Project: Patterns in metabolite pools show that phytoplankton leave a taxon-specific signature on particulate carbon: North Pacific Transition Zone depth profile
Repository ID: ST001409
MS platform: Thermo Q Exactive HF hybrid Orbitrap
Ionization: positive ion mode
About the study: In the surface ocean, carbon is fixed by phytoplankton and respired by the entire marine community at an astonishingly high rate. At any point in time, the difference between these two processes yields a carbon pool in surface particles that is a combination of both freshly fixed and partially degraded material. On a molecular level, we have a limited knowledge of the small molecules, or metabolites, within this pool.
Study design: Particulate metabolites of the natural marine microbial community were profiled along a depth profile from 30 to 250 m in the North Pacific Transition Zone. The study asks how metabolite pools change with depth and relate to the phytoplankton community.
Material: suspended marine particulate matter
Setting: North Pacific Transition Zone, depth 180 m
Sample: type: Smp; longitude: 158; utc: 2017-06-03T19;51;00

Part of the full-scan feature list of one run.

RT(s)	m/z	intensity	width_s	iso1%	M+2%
402	137.046	8.7e5	25	-	-
404	238.107	1.9e5	22	-	-
405	144.102	2.5e6	21	8	-
409	132.102	2.6e6	32	7	-
412	179.024	1.9e5	18	-	-
413	77.080	2.3e6	21	-	-
413	285.144	2.2e5	25	-	-
414	429.005	2.2e5	23	-	-
414	127.073	1.7e5	15	-	-
415	76.076	6.9e7	21	0	-
415	151.144	3.0e6	14	6	-
415	401.125	3.9e5	16	-	-
415	77.073	2.6e5	21	-	-
415	326.056	1.7e5	22	-	-
416	184.064	2.4e5	13	-	-
420	225.207	2.1e5	111	-	-
421	112.051	1.8e6	13	4	-
424	157.097	4.6e5	23	9	-
427	104.071	1.3e6	405	-	-
428	152.071	4.7e5	18	-	-
431	109.076	6.9e5	282	-	-
431	88.076	4.8e5	217	-	-
432	95.061	8.5e6	220	6	1
432	112.087	4.2e6	215	-	-
432	126.066	1.6e6	237	-	-
432	99.056	8.3e5	567	-	-
432	87.092	2.2e5	4	-	-
434	213.094	2.4e5	77	-	-
439	179.005	1.3e6	17	5	-
439	241.155	2.1e5	408	-	-
440	446.168	4.3e5	112	-	-
441	126.103	4.4e5	203	-	-
442	118.418	4.4e5	8	-	-
442	445.165	2.6e6	115	-	-
442	186.124	1.4e6	156	11	-
442	339.621	5.3e5	69	-	-
443	444.867	2.1e5	35	-	-
444	118.181	3.4e5	13	-	-
445	550.709	6.6e5	59	46	-
445	117.993	2.9e5	7	-	-
445	176.140	2.7e5	17	-	-
446	104.071	1.2e6	12	-	-
446	118.018	3.0e5	16	-	-
446	113.091	2.5e5	176	-	-
447	86.097	2.3e5	20	-	-
449	656.253	1.3e6	100	-	-
449	235.165	8.9e5	12	11	-
449	117.756	6.7e5	9	-	-
449	118.419	6.4e5	11	-	-
449	424.186	3.3e5	106	-	-
449	140.068	3.2e5	14	-	-
450	118.086	5.9e8	18	6	-
450	456.156	1.9e5	33	-	-
450	656.755	1.8e5	55	50	-
450	867.340	1.7e5	28	-	-
450	119.084	2.1e6	18	7	-
450	141.066	1.4e6	16	-	-
450	204.123	8.0e5	21	-	-
450	442.869	3.2e5	21	-	-
450	329.174	2.1e5	10	-	-
451	133.099	9.1e5	18	-	-
451	87.094	3.1e5	18	-	-
451	551.708	2.5e5	30	-	-
451	227.530	1.7e5	14	-	-
455	445.667	2.6e5	87	-	-
455	658.250	2.1e5	42	-	-
458	657.255	3.9e5	102	-	-
459	153.077	2.5e6	20	6	4
459	136.051	6.1e5	16	-	-
459	213.094	2.5e5	10	-	-
459	150.058	2.4e5	17	-	-
459	190.108	2.0e5	88	-	-
459	152.057	1.9e5	15	-	-
466	193.021	1.9e5	15	-	-
468	84.081	9.3e5	198	-	-
470	139.143	5.9e5	15	-	-
471	160.097	2.4e5	24	-	-
471	138.136	1.9e5	15	-	-
471	137.046	3.5e5	15	-	-
480	118.086	8.3e7	4	5	-
480	62.061	1.2e7	430	3	-
480	98.072	9.6e5	4	-	-
480	64.016	5.9e5	4	-	-
480	87.092	5.3e5	4	-	-
480	128.954	4.7e5	4	-	-
480	102.067	4.3e5	4	-	-
480	96.064	4.3e5	11	-	-
480	117.066	4.2e5	4	-	-
480	75.056	3.9e5	4	-	-
480	128.082	3.6e5	67	-	-
480	73.077	3.5e5	5	-	-
480	89.071	3.3e5	4	-	-
480	113.108	2.9e5	64	-	-
480	103.087	2.9e5	7	-	-
480	119.084	2.8e5	4	-	-
480	62.982	2.5e5	4	-	-
480	141.066	2.4e5	4	-	-
480	131.082	2.2e5	4	-	-
480	114.067	2.0e5	4	-	-
480	156.077	1.9e5	165	-	-
480	100.051	1.8e5	4	-	-
480	89.035	1.7e5	4	-	-
481	138.055	1.9e7	14	7	-
485	90.092	7.0e5	85	-	-
491	244.093	2.8e5	12	-	-
491	176.128	1.6e5	18	-	-
492	125.082	4.2e5	88	-	-
493	175.108	5.6e5	14	8	-
493	112.051	5.5e5	15	5	-
493	235.081	2.5e5	141	-	-
495	84.064	4.2e5	97	-	-
496	158.081	2.1e5	14	-	-
497	423.183	1.9e6	122	-	-
497	143.082	1.4e6	14	7	-
497	447.160	1.9e5	112	-	-
498	122.081	3.7e6	11	5	-
498	333.169	1.0e6	11	12	5
498	250.051	3.6e5	125	12	-
499	213.094	2.5e5	37	-	-
501	234.077	3.5e6	187	-	-
502	104.071	2.0e6	73	-	-
502	170.118	4.2e5	17	-	-
502	163.116	1.8e5	15	-	-
505	152.057	6.9e6	13	6	1
505	162.113	2.3e6	17	-	-
505	129.102	3.6e5	94	-	-
506	174.039	3.6e5	13	-	-
506	213.110	2.0e5	12	-	-
508	236.073	1.8e5	140	-	-
508	285.144	4.0e5	14	16	-
509	146.118	2.9e5	17	-	-
509	103.956	2.4e5	26	-	-
511	315.158	2.1e5	69	-	-
512	148.097	8.1e5	19	-	-
513	273.148	1.5e6	128	10	-
513	168.069	5.4e5	15	9	-
514	106.087	4.8e5	12	-	-
516	121.032	2.1e6	14	4	5
516	139.050	3.2e5	13	-	-
517	171.113	4.8e6	203	9	-
517	236.149	1.9e5	16	-	-
517	72.081	2.5e5	24	-	-
518	88.076	4.2e5	8	-	-
519	160.097	1.9e6	15	7	-
519	180.102	1.4e6	15	10	-
519	126.137	1.1e6	20	7	-
519	125.107	3.3e5	44	-	-
519	189.123	3.0e5	15	-	-
519	173.092	2.3e5	16	-	-
520	80.132	3.0e5	18	-	-
523	166.086	6.6e5	15	8	3
523	125.107	2.9e5	71	-	-
525	143.082	1.4e6	27	8	-
525	130.086	1.8e5	25	-	-
527	61.040	1.2e6	145	-	-
535	198.124	4.5e5	15	11	-
536	116.985	4.0e5	20	-	-
537	603.746	2.2e5	25	-	-
538	607.742	2.3e5	23	-	-
538	114.987	4.0e5	21	-	-
538	605.744	3.1e5	22	-	-
538	312.888	2.6e5	21	-	-
538	506.794	1.7e5	20	-	-
539	310.890	2.7e5	22	-	-
540	508.792	1.7e5	20	-	-
541	92.037	2.4e5	119	-	-
542	155.081	2.1e7	15	8	-
545	70.066	3.6e5	17	-	-
545	77.110	3.5e5	5	-	-
547	116.071	3.9e6	16	-	-
548	146.118	2.3e5	17	-	-
548	122.108	1.8e6	15	-	-
548	77.110	4.5e5	12	-	-
549	123.115	7.5e6	15	5	-
551	158.118	6.5e5	16	9	-
551	121.102	4.4e5	16	-	-
552	117.074	2.3e5	16	-	-
554	334.202	2.7e5	15	16	-
555	84.064	4.1e5	115	-	-
555	88.076	3.9e5	10	-	-
558	237.911	4.4e5	13	-	-
559	233.915	2.1e6	14	5	90
560	87.092	1.1e6	4	-	-
560	194.118	6.4e5	171	-	-
560	126.103	5.7e5	4	-	-
560	129.102	5.1e5	70	7	-
560	213.123	4.3e5	328	-	-
560	110.072	4.3e5	90	-	-
560	97.076	4.1e5	28	-	-
560	118.065	3.3e5	180	-	-
560	222.112	2.6e5	161	-	-
560	296.046	2.1e5	28	-	-
560	186.113	2.0e5	19	-	-
561	144.982	1.1e7	20	4	44
561	88.076	4.2e5	48	-	-
561	152.071	3.0e5	19	-	-
561	103.956	2.1e5	19	-	-
563	353.936	1.6e6	17	4	45
565	182.094	2.8e5	13	-	-
566	231.134	3.2e5	176	-	-
567	144.102	4.3e5	36	-	-
567	139.018	4.2e5	32	-	-
567	198.089	2.1e5	18	-	-
568	273.148	1.7e6	14	11	2
568	139.050	5.3e5	11	10	-
568	194.085	5.2e5	138	-	-
568	250.051	1.8e5	21	-	-
568	234.077	2.5e6	25	8	5
568	423.183	1.3e6	14	16	10
568	334.202	2.3e5	7	-	-
569	445.165	6.9e5	14	-	-
569	312.041	6.4e5	25	-	-
569	224.128	2.0e5	149	-	-
569	339.621	1.8e5	12	25	-
571	90.092	6.1e5	4	-	-
571	97.076	3.5e5	65	-	-
572	132.102	4.4e7	23	7	-
572	166.086	5.4e5	18	8	-
572	133.099	1.7e5	24	-	-
574	90.092	6.5e5	52	6	-
577	160.097	4.3e5	25	10	-
577	212.095	7.2e7	90	7	5
582	118.123	2.0e5	211	-	-
583	102.128	3.2e6	188	-	-
583	134.106	1.7e5	23	-	-
586	178.123	4.7e5	60	-	-
587	103.131	2.3e5	127	-	-
591	182.081	2.3e5	18	-	-
593	130.069	2.2e5	5	-	-
594	127.050	2.8e5	11	-	-
600	147.100	2.0e5	31	-	-
600	193.089	2.6e5	9	-	-
602	162.112	2.1e6	16	8	1
602	136.047	2.1e5	13	-	-
603	135.047	2.9e7	12	6	5
605	148.106	2.3e6	32	12	-
605	99.056	3.1e5	33	-	-
605	160.133	1.9e5	9	13	-
607	129.066	6.1e6	19	6	-
607	146.118	3.6e6	9	8	-
607	165.133	5.6e5	31	13	-
610	112.087	4.0e5	20	-	-
611	88.113	6.9e6	33	6	-
613	236.149	7.2e5	7	14	-
618	214.099	5.3e5	90	-	-
623	195.077	2.6e5	8	14	-
625	159.076	3.7e5	9	-	-
626	90.092	5.2e5	23	-	-
628	95.061	5.2e5	22	-	-
629	134.081	2.1e5	9	-	-
634	89.116	1.9e5	4	-	-
637	176.128	2.9e6	8	9	-
639	89.116	2.0e5	7	-	-
643	192.123	3.5e5	10	12	-
645	662.061	2.6e5	35	-	-
645	363.553	1.9e5	27	-	-
646	448.051	1.1e6	41	-	-
646	339.048	5.8e5	42	-	-
646	420.550	5.2e5	32	-	-
646	421.549	2.7e5	31	-	-
646	472.555	2.6e5	35	-	-
646	551.561	2.1e5	38	-	-
647	337.051	3.4e5	39	-	-
647	175.108	3.0e5	8	-	-
649	389.056	3.3e5	43	-	-
649	341.045	2.6e5	37	-	-
649	367.547	1.9e5	31	-	-
650	713.066	2.3e7	43	16	78
650	711.069	1.9e7	44	17	-
650	717.061	9.7e6	44	-	-
650	709.073	9.2e6	44	14	-
650	719.058	4.0e6	44	7	31
650	552.060	3.3e6	35	-	-
650	553.059	3.2e6	35	-	-
650	338.050	3.1e6	43	-	-
650	554.057	2.7e6	36	-	-
650	551.062	2.4e6	34	-	-
650	340.047	2.4e6	44	-	-
650	707.076	2.1e6	44	10	-
650	446.054	2.0e6	39	27	-
650	555.056	1.7e6	33	54	-
650	444.057	1.6e6	39	-	-
650	550.063	1.3e6	35	-	-
650	499.057	1.1e6	39	10	80
650	252.144	1.1e6	8	11	-
650	874.073	1.1e6	31	-	-
650	605.063	1.1e6	31	-	-
650	872.076	9.6e5	30	-	-
650	393.050	8.9e5	39	-	-
650	497.060	8.5e5	39	-	-
650	418.553	8.0e5	30	-	-
650	608.059	6.9e5	31	-	-
650	871.078	6.8e5	31	-	-
650	604.065	5.8e5	32	-	-
650	442.060	5.8e5	41	36	-
650	283.050	4.9e5	40	-	-
650	312.547	4.3e5	30	-	-
650	450.048	4.3e5	39	-	-
650	395.047	4.3e5	39	-	-
650	503.051	3.9e5	39	-	-
650	870.080	3.9e5	31	-	-
650	713.566	3.7e5	28	-	-
650	366.549	3.7e5	31	-	-
650	603.066	3.6e5	36	-	-
650	658.066	3.5e5	36	19	-
650	723.052	3.4e5	43	-	-
650	553.558	3.4e5	31	-	-
650	416.556	2.4e5	30	-	-
650	610.055	2.2e5	32	-	-
650	473.554	2.1e5	25	-	-
650	471.557	1.9e5	26	-	-
650	578.562	1.8e5	22	-	-
650	555.555	1.8e5	32	49	-
650	611.054	1.7e5	31	-	-
650	394.048	1.6e5	26	-	-
651	179.040	2.0e6	44	-	-
651	336.053	1.5e6	44	-	-
651	342.044	9.5e5	44	-	-
651	419.552	7.1e5	30	-	-
651	876.071	7.0e5	31	59	41
651	549.065	3.9e5	33	-	-
651	552.559	2.9e5	35	-	-
651	554.556	2.6e5	27	-	-
651	344.041	2.4e5	43	-	-
651	711.569	2.1e5	26	-	-
651	71.038	2.1e5	36	-	-
651	558.051	1.6e5	28	-	-
652	104.107	2.0e7	5	6	-
652	116.118	1.2e6	5	6	-
652	186.160	5.9e5	5	11	-
652	115.123	2.6e5	6	-	-
652	269.125	2.1e5	5	-	-
653	101.108	7.2e5	4	-	-
653	87.092	6.3e5	5	-	-
653	85.077	5.7e5	4	-	-
653	130.098	5.3e5	4	-	-
653	99.092	3.9e5	4	-	-
653	128.118	3.7e5	5	-	-
653	144.113	3.4e5	4	-	-
653	714.565	2.7e5	33	-	-
653	712.568	2.7e5	29	-	-
653	111.092	2.3e5	14	-	-
653	126.103	2.3e5	5	-	-
653	819.073	2.2e5	36	22	94
653	172.144	2.1e5	4	-	-
654	73.077	1.0e6	5	-	-
654	103.087	3.8e5	4	-	-
654	151.087	2.5e5	5	-	-
654	121.076	2.0e5	4	-	-
654	88.087	1.9e5	4	-	-
654	449.049	1.8e5	31	-	-
654	139.098	1.7e5	5	-	-
654	71.061	1.2e6	4	-	-
654	60.064	7.8e5	5	-	-
654	86.072	4.1e5	4	-	-
654	60.058	2.4e5	3	-	-
654	869.081	1.7e5	33	-	-
655	579.560	1.8e5	22	-	-
656	875.072	9.4e5	32	-	-
657	580.558	1.8e5	21	-	-
658	656.069	1.9e5	33	-	-
659	287.044	5.6e5	43	-	-
660	177.043	1.9e6	45	-	-
660	873.075	1.1e6	32	-	-
660	607.060	1.0e6	33	-	-
660	391.053	9.6e5	38	-	-
660	606.062	9.6e5	31	-	-
660	285.047	8.7e5	42	-	-
660	718.059	8.0e5	42	-	-
660	445.055	6.8e5	32	-	-
660	181.038	6.3e5	44	-	-
660	609.057	5.9e5	31	-	-
660	417.555	5.1e5	33	-	-
660	365.550	3.7e5	36	-	-
660	311.548	3.6e5	32	-	-
660	660.063	3.6e5	40	-	-
660	557.053	3.6e5	37	-	-
660	364.552	3.6e5	32	-	-
660	495.063	3.3e5	39	-	-
660	392.051	3.0e5	24	-	-
660	310.550	2.7e5	32	-	-
660	313.545	2.3e5	34	-	-
660	715.564	2.3e5	23	-	-
660	873.574	2.0e5	25	84	-
660	289.041	1.8e5	40	-	-
660	872.575	1.7e5	23	-	-
663	179.074	5.2e5	10	-	-
664	198.011	6.8e5	22	-	-
664	347.145	3.5e5	6	17	-
664	245.113	3.5e5	6	11	-
664	200.008	2.5e5	20	-	-
664	94.113	2.0e5	20	-	-
665	212.095	3.9e7	64	7	1
665	132.077	1.8e6	6	4	1
665	156.984	2.2e5	21	-	-
665	168.069	1.6e5	64	-	-
666	90.055	8.6e5	6	3	-
666	176.092	7.3e5	6	7	-
666	87.092	5.6e5	13	-	-
666	104.082	3.2e5	62	-	-
